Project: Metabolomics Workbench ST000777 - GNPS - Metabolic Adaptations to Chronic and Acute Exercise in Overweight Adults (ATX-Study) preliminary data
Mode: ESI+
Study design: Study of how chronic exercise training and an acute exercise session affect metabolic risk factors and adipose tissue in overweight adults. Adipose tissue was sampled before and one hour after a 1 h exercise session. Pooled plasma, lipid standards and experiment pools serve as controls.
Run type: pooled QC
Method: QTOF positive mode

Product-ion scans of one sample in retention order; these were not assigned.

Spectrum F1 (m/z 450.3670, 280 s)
strong (>30%): 59.0645
medium (5-30%): 433.3431 149.0297 60.0834 390.0132

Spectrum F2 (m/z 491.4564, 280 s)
strong (>30%): 491.4554
medium (5-30%): 418.3676 100.1127 101.1120
weak (<5%): 123.1161 352.3164 392.2851 83.0891 400.3699 84.0901

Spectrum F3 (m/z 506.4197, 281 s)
strong (>30%): 506.4228 433.3854 88.1137
medium (5-30%): 123.1180 432.3876 366.3324 367.3431 504.8722 504.8304 405.3956

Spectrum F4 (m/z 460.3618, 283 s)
strong (>30%): 460.3620 383.3153
medium (5-30%): 159.0635 337.9549 133.0879
weak (<5%): 277.9260 382.1424

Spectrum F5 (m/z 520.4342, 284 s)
strong (>30%): 102.1292 88.1136
medium (5-30%): 129.1422 503.2924

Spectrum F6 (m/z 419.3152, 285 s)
strong (>30%): 419.3120 149.0221
medium (5-30%): 275.1661 127.1457 71.0887 293.1789 312.8499 167.0364 358.9383
weak (<5%): 85.1023

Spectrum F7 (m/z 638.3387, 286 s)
strong (>30%): 638.3304 621.3026 509.1813
medium (5-30%): 509.2191 621.3270

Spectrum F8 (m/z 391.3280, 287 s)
strong (>30%): 149.0240
medium (5-30%): 167.0342 279.1602
weak (<5%): 71.0881 113.1333 121.0290 261.1491

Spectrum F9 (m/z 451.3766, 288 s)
strong (>30%): 451.3761
medium (5-30%): 391.3256 347.0172 59.0606 293.2218 60.0695 303.0488 60.0848
weak (<5%): 60.0914 59.0662

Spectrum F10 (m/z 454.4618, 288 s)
strong (>30%): 413.2629
medium (5-30%): 437.4311 419.3944
weak (<5%): 235.9971 88.1103

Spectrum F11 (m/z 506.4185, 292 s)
strong (>30%): 506.4208 88.1130
medium (5-30%): 433.3878 432.3925
weak (<5%): 124.1176 367.3407 471.2217

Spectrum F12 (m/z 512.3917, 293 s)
strong (>30%): 495.3842 327.1949 407.3475 417.3456 375.3301 327.2110
medium (5-30%): 435.3478

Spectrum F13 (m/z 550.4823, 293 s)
strong (>30%): 490.2528 88.1143
medium (5-30%): 550.4744 377.1165 318.1008
weak (<5%): 132.1360

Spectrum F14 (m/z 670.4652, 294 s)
strong (>30%): 670.4669
medium (5-30%): 625.4161
weak (<5%): 105.0698 385.2995 625.3858 519.3578 105.0774

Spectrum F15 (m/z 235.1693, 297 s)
strong (>30%): 235.1662
medium (5-30%): 179.1016
weak (<5%): 86.0977 131.9624

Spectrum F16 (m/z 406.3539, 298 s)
strong (>30%): 406.3556
medium (5-30%): 346.0564 297.0768 207.0295 123.1180 346.0039
weak (<5%): 84.0852 81.0738

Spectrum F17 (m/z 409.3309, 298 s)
strong (>30%): 392.2884 149.0252
medium (5-30%): 150.0261 280.1599 167.0406 293.2105 177.0889 391.2874
weak (<5%): 121.0268 199.0496

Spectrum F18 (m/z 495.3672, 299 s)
strong (>30%): 413.2697
medium (5-30%): 419.3518 495.3714 301.1422 153.0556 381.3423

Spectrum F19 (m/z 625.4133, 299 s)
strong (>30%): 625.3004 625.4008
medium (5-30%): 625.3629 625.4211 625.4423 625.4688 625.5182

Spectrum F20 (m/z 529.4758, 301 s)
strong (>30%): 469.3821 529.4737
medium (5-30%): 469.3526 451.3672 469.4337 139.1121
weak (<5%): 471.2703

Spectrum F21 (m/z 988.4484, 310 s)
strong (>30%): 988.4562
medium (5-30%): 88.1090
weak (<5%): 598.4630

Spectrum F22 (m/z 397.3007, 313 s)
strong (>30%): 276.9266 276.9468 88.1110 285.1632 337.2055 59.0609 173.0407 216.9549 155.0323
medium (5-30%): 81.0753

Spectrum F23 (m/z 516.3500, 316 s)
strong (>30%): 516.3522
medium (5-30%): 359.2018 471.3337
weak (<5%): 121.0657 133.0844 233.1908 177.1162 57.0718

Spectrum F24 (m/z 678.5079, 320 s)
strong (>30%): 678.5001 618.1869 184.0714
medium (5-30%): 618.1641 617.1747
weak (<5%): 580.5258 352.3521

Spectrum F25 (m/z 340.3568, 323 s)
strong (>30%): 340.3553
medium (5-30%): 211.0961 323.2571 57.0731
weak (<5%): 73.0285 60.0853 130.0853 102.1313 89.0674

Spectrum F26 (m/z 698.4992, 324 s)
strong (>30%): 698.4957 653.4396
medium (5-30%): 638.1582 119.0863
weak (<5%): 533.3744 521.1144 395.3142 638.1843 413.3284 385.2998

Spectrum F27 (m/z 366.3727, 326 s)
strong (>30%): 279.0928 88.1143 201.0448
medium (5-30%): 366.3705 349.3501 283.1532

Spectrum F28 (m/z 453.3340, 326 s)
strong (>30%): 453.3372
medium (5-30%): 187.0371 288.9935
weak (<5%): 435.3959 393.2185

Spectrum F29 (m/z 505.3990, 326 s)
strong (>30%): 505.3914 470.3666
medium (5-30%): 59.0608 59.0667

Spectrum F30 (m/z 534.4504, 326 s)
strong (>30%): 88.1122
medium (5-30%): 395.3622 439.1335 427.0910 517.3505
weak (<5%): 88.0776 461.4218 474.2932

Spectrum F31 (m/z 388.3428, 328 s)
strong (>30%): 284.2961 388.3372 267.2723 129.0534
medium (5-30%): 371.2951 60.0819 344.3118 371.2299 328.0807 137.1298

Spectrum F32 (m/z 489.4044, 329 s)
strong (>30%): 89.0592 160.9872 133.0851

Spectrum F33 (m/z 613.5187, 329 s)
strong (>30%): 613.5167
medium (5-30%): 519.4866 327.2895
weak (<5%): 356.0667 203.1797 282.0548

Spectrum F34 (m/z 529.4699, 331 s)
strong (>30%): 529.4717 469.3599
medium (5-30%): 456.3837 390.3430 123.1167

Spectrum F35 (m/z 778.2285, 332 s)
strong (>30%): 778.2168
medium (5-30%): 372.1037 617.1746
weak (<5%): 185.0858

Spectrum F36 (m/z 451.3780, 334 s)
strong (>30%): 451.3754
medium (5-30%): 409.3318 391.3204 165.0905 265.1823 177.0860 251.1674 279.1913 151.0765
weak (<5%): 293.2160

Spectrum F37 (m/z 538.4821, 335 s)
strong (>30%): 88.1120 538.4814
medium (5-30%): 451.3740 521.5128 409.3413 451.3836 409.3191 307.2269 520.5093
weak (<5%): 184.0767

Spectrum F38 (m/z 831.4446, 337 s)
strong (>30%): 694.3680 519.4938 428.2654 574.3084 413.2590 428.2512
medium (5-30%): 573.3080 574.3293 427.2524 771.1097

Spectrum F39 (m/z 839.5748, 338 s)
strong (>30%): 579.5341
medium (5-30%): 839.5662 822.5462
weak (<5%): 449.3602

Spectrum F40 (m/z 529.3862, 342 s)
strong (>30%): 469.3627 529.3825
weak (<5%): 469.1175

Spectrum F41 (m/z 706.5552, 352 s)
strong (>30%): 184.0732 185.0754
medium (5-30%): 186.0783 124.9993 187.0802

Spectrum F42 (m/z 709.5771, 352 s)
strong (>30%): 709.5817 650.5049
medium (5-30%): 526.5236 526.5081
weak (<5%): 184.0764 650.5341 520.4910

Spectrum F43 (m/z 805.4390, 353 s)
strong (>30%): 805.4479
medium (5-30%): 603.5281
weak (<5%): 577.5153

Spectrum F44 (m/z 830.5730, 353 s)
strong (>30%): 184.0737
medium (5-30%): 603.5360

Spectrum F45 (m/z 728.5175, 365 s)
strong (>30%): 728.5150
medium (5-30%): 545.4544 669.4926 545.5121 669.4543 669.4348
weak (<5%): 146.9819 523.4759 683.4697 668.5057

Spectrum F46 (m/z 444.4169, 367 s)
strong (>30%): 427.3056 315.1787
medium (5-30%): 427.3788 185.1202 409.3916 165.0912 315.2527 297.2536 444.4193 371.2464

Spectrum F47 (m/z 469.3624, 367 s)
strong (>30%): 469.3638
medium (5-30%): 452.3619 283.1721
weak (<5%): 59.0613

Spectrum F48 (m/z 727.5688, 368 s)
strong (>30%): 727.5614
medium (5-30%): 668.4937 544.5028
weak (<5%): 682.4868 119.0858 544.5245 682.4610 120.0905 337.1501 681.4706

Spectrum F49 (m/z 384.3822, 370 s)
strong (>30%): 384.3833 255.1228 227.1273
medium (5-30%): 311.2931 73.0304 165.0919 121.0641 367.2695 57.0728
weak (<5%): 100.1119

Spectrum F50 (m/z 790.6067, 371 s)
strong (>30%): 732.5522
medium (5-30%): 184.0723 605.5427
weak (<5%): 649.5229 604.5389 603.5345

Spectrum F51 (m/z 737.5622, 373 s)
strong (>30%): 737.5612
medium (5-30%): 534.5024 534.5481 517.5060 184.0690
weak (<5%): 697.4657 516.4991 347.2230

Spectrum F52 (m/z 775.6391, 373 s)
strong (>30%): 717.5908
medium (5-30%): 184.0728 775.6400
weak (<5%): 195.0017

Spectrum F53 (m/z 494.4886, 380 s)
strong (>30%): 494.4946
medium (5-30%): 228.2323

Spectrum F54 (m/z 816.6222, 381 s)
strong (>30%): 758.5671
medium (5-30%): 816.6157 184.0729 631.5630

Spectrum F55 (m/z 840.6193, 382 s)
strong (>30%): 655.5651 782.5660
medium (5-30%): 840.6117 184.0745 780.5298
weak (<5%): 502.3208 721.4659

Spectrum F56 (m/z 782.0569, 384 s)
strong (>30%): 722.4831 598.4868 184.0738
medium (5-30%): 576.5027 597.4801 721.4695 146.9827 780.5566 782.0567 723.4884

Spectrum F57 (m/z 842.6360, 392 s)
strong (>30%): 784.5833
medium (5-30%): 842.6335 184.0727
weak (<5%): 657.5685 782.4788

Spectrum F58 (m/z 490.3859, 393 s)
strong (>30%): 490.3879 100.1135
medium (5-30%): 432.3861 83.0875
weak (<5%): 391.2756 149.0205 55.0584 473.3267 431.3850

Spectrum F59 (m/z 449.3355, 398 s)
strong (>30%): 449.3353 59.0629

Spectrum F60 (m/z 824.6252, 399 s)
strong (>30%): 766.5730
medium (5-30%): 824.6205 184.0725 764.4673 764.4928 762.4594
weak (<5%): 725.5240 763.4724 725.5511

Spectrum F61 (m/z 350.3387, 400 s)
strong (>30%): 254.9919 249.1131 215.1175 98.9877
medium (5-30%): 176.9875 267.1760

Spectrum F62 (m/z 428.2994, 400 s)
strong (>30%): 428.3022 271.1581 299.1487
medium (5-30%): 121.0612 102.1297
weak (<5%): 100.1150 73.0303 88.1121

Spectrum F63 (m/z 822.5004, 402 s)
strong (>30%): 762.4710
medium (5-30%): 735.5746 763.4711 343.1918 735.5491 734.5607 719.4453
weak (<5%): 184.0749 719.4072 343.2068

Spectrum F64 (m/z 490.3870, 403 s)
strong (>30%): 490.3871 100.1134
medium (5-30%): 83.0884 391.2811
weak (<5%): 149.0302

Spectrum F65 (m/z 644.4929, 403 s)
strong (>30%): 644.4945
medium (5-30%): 459.2690 562.4520 459.2992

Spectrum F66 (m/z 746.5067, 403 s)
strong (>30%): 746.5042
medium (5-30%): 184.0743 703.4637 185.0746
weak (<5%): 605.4989 744.2296 185.0919

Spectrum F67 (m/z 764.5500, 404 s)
strong (>30%): 764.5548 579.5332
medium (5-30%): 705.4822
weak (<5%): 581.4901 559.5059 617.1843 146.9830 253.2551

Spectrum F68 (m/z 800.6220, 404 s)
strong (>30%): 742.5748
medium (5-30%): 800.6153 184.0733 740.4803 741.4603
weak (<5%): 391.2727 502.3322

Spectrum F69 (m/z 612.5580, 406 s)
strong (>30%): 100.1186
medium (5-30%): 59.0656

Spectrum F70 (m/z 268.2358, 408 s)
strong (>30%): 209.1719 195.1243 223.1183 143.1510 251.1137 84.0834 152.1096 195.0999
medium (5-30%): 226.1539 85.0777

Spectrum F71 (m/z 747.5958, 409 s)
strong (>30%): 747.5927
medium (5-30%): 184.0733 185.0768
weak (<5%): 745.2092 186.0735 578.4993 429.3742 413.2585

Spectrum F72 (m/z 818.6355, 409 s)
strong (>30%): 760.5841
medium (5-30%): 184.0728
weak (<5%): 633.5829

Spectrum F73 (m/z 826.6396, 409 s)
strong (>30%): 768.5888 826.6377
medium (5-30%): 184.0715 766.5944 766.4955
weak (<5%): 766.5269 767.4877

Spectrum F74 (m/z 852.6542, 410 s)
strong (>30%): 794.6026
medium (5-30%): 852.6601 184.0744 767.5890 751.5763
weak (<5%): 792.4678 793.6046 573.5147 789.4779

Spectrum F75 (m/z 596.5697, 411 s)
strong (>30%): 596.5750
medium (5-30%): 491.4118 407.3222 59.0611
weak (<5%): 479.3300 409.3229 355.2195 299.2168 59.0658

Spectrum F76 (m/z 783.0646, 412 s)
strong (>30%): 723.4888 599.4985 577.5174
medium (5-30%): 724.5066 146.9823 783.0727 578.5130 467.2488 184.0723 600.4971

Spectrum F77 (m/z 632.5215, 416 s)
strong (>30%): 632.5278 615.4921 597.4948
medium (5-30%): 337.2747 335.2549 261.2190
weak (<5%): 503.3832 361.2791 311.2604 107.0866

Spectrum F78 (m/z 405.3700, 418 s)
strong (>30%): 405.3683
medium (5-30%): 241.0215
weak (<5%): 139.0763

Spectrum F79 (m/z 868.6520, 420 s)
strong (>30%): 810.5995 808.4931
medium (5-30%): 625.5199 683.5996 832.5422 184.0704 808.5910 574.5055
weak (<5%): 506.3644 683.5834

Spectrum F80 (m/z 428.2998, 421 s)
strong (>30%): 428.3037 271.1517
medium (5-30%): 133.0876 299.1521 102.1240 88.1135
weak (<5%): 121.0637 177.1181 100.1129

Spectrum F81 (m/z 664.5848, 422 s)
strong (>30%): 664.5761 100.1147 430.3760
medium (5-30%): 629.5465 408.2250 165.0881 629.5129
weak (<5%): 83.0865

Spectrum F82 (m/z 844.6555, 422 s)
strong (>30%): 786.5969
medium (5-30%): 184.0723 659.5931 844.6637
weak (<5%): 740.5037 784.4731 741.4526

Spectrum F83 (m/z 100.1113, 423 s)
strong (>30%): 100.1140 55.0583 83.0880
medium (5-30%): 58.0697
weak (<5%): 53.0403

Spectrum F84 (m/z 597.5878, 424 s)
strong (>30%): 534.5188 552.5362 264.2682
medium (5-30%): 597.5854 516.5060
weak (<5%): 552.5053

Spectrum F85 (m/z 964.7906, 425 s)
strong (>30%): 574.5159 964.7903
medium (5-30%): 413.2646
weak (<5%): 689.0289

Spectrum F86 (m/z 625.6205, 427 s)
strong (>30%): 534.5240 264.2669
medium (5-30%): 552.5381 74.1001 283.2642

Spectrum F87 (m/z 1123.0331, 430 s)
strong (>30%): 574.5105 571.5153 1123.0430
medium (5-30%): 575.5137 847.0730 571.4221 558.5357 575.5571 847.2697 576.5330

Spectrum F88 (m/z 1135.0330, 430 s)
strong (>30%): 1135.0269
medium (5-30%): 583.4305 744.5949 760.5788 583.3547 574.5013
weak (<5%): 583.5166 574.5335 575.5099 590.5474

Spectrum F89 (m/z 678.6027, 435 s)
strong (>30%): 678.6021
medium (5-30%): 580.5370 618.1722 100.1139 309.2828
weak (<5%): 618.1946

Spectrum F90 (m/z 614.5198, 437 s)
strong (>30%): 563.3373 579.3612 281.0144 555.1831
medium (5-30%): 100.1165 549.3223 123.1134

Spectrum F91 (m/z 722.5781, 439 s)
strong (>30%): 581.5411
medium (5-30%): 580.5381 579.5340

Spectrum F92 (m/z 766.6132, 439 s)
strong (>30%): 766.6127
medium (5-30%): 184.0731 185.0786 581.5416 186.0789
weak (<5%): 389.3010 707.4982 762.5891 580.5211 625.5513

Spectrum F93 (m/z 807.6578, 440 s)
strong (>30%): 748.5569 624.5693 579.5322 720.5544

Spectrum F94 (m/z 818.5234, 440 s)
strong (>30%): 758.4944
medium (5-30%): 715.4595 818.5135 759.5421 445.1980 758.5404 760.5782
weak (<5%): 432.2005 677.5331 633.5424

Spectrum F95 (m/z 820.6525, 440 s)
strong (>30%): 762.5986
medium (5-30%): 820.6484 184.0741
weak (<5%): 760.5037

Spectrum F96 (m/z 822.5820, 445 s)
strong (>30%): 764.5995 822.5696
medium (5-30%): 763.6059 184.0727 763.6336 784.5708 764.5630 759.4880
weak (<5%): 185.0797 764.6479

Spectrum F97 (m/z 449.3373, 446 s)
strong (>30%): 449.3371 59.0627
weak (<5%): 350.3419 366.2123

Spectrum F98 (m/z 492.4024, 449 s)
strong (>30%): 102.1295 492.4016
medium (5-30%): 475.2976 363.1679 251.0430 419.2348 100.1113
weak (<5%): 475.3146 88.1119 307.1166

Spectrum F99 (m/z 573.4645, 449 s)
strong (>30%): 500.4503 573.4584
medium (5-30%): 538.4822 538.5076 299.2533 123.1147
weak (<5%): 59.0669

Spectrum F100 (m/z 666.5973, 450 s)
strong (>30%): 666.5978 606.4487
medium (5-30%): 59.0637 100.1133 301.1597 59.0696 664.3781 610.4184 302.1552 631.5410
